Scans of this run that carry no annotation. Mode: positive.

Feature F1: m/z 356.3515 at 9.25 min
Large, above 30% of base peak	356.3523
Medium, 5-30%	354.3165, 331.2950, 173.1224, 235.2418, 111.1185, 277.1153, 297.3139, 183.2198, 239.0992, 290.9277, 212.2447
Small, below 5%	97.0486, 277.0136, 264.2814, 336.1620, 340.1781, 348.3255

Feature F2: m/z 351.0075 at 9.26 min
Large, above 30% of base peak	290.9521
Medium, 5-30%	308.9655, 291.9606, 163.0357, 190.8471, 133.0654, 111.0737, 195.1176, 320.2534, 89.0544, 191.1846, 333.2943, 349.2979, 179.0948, 123.1178, 211.0406, 216.1845, 335.2893

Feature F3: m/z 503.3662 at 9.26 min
Large, above 30% of base peak	117.0910, 175.1318, 501.3732, 433.1926, 385.1797
Medium, 5-30%	438.1978, 233.1811, 133.0907, 501.3260, 204.1499, 87.0419, 146.1076, 415.1795, 434.1912, 380.1736, 451.1998, 501.2385, 475.2273

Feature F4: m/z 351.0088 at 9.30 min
Large, above 30% of base peak	290.9513
Medium, 5-30%	291.9561, 351.0047, 216.1767, 95.0866, 137.1291, 173.1336, 177.1251, 105.0649, 109.0984, 149.1302, 291.2616, 123.1080, 219.1395, 308.9590, 129.0456, 230.9260, 203.1788

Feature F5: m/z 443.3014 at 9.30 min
Large, above 30% of base peak	443.2953
Medium, 5-30%	351.2134, 441.3560, 298.2825, 166.1638, 383.2606, 232.1327, 275.1408, 351.6934
Small, below 5%	441.3979, 135.1129, 424.3305, 333.1841, 383.3418, 166.0895, 213.0071, 365.2322, 83.0786

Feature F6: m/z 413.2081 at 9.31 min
Large, above 30% of base peak	413.2104
Medium, 5-30%	388.2588, 389.2730, 198.1169, 370.2450, 296.1269, 85.0631, 193.1642, 187.0191, 411.3244, 105.0326, 320.2248, 385.2875, 221.1089, 201.0285, 240.2359, 87.0371, 251.1449

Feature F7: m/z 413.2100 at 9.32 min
Large, above 30% of base peak	413.2113
Medium, 5-30%	387.2652, 133.0866, 370.2454, 208.1199, 275.1093, 309.1935, 376.3672, 403.3141, 222.0361, 295.1091, 378.7473, 394.2615, 123.1196, 281.2405, 334.2245, 373.2168, 388.2767

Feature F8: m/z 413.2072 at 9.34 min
Large, above 30% of base peak	413.2097
Medium, 5-30%	387.2570, 388.2574, 369.2625, 352.2333, 370.2727, 383.7654, 372.2619, 372.9539, 411.0840, 234.2248, 364.7679, 221.2283
Small, below 5%	282.1580, 356.2910, 389.2059, 259.0907, 371.2564

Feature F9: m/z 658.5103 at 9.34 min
Large, above 30% of base peak	658.5109
Medium, 5-30%	133.0839, 89.0572, 460.2871, 656.5356, 427.3586, 459.2844, 655.4235, 641.4759, 656.3657, 131.0453, 338.3184, 287.0371, 655.4955, 291.2424, 189.0242, 233.1492, 559.1023

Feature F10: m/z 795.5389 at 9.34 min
Large, above 30% of base peak	795.5436
Medium, 5-30%	413.2093, 414.1907, 394.2263, 409.2565, 604.9456
Small, below 5%	500.1950, 759.1895, 791.6041, 285.1148, 418.2310, 564.3694, 591.3674, 159.0996, 109.0988, 145.1092, 458.3021, 782.4800

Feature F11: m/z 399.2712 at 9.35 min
Large, above 30% of base peak	399.2730
Medium, 5-30%	191.1260, 397.3564, 131.0446, 144.0764, 241.1915, 136.9497
Small, below 5%	228.1891, 397.2934, 189.1555, 380.2745, 391.7654, 190.8541, 257.1814, 397.3891, 165.1630, 270.1807, 301.2911

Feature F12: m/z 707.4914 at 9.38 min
Large, above 30% of base peak	707.4941
Medium, 5-30%	704.5303, 690.5337, 222.0920
Small, below 5%	370.2505, 178.1170, 339.0885, 288.1096, 628.0388, 520.5187, 413.2065, 692.6002, 705.3406, 376.1468, 609.2561, 660.0978, 704.4142, 180.1074

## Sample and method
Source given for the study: Sediment community
Instrument: maXis
Study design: Standards and controls accompanying a study of the metabolome of Belizean sediment. The runs include pure compound standards, a resin blank and sediment extracts made with different solvents.
Material: sediment extract
Method: maXis
Dataset: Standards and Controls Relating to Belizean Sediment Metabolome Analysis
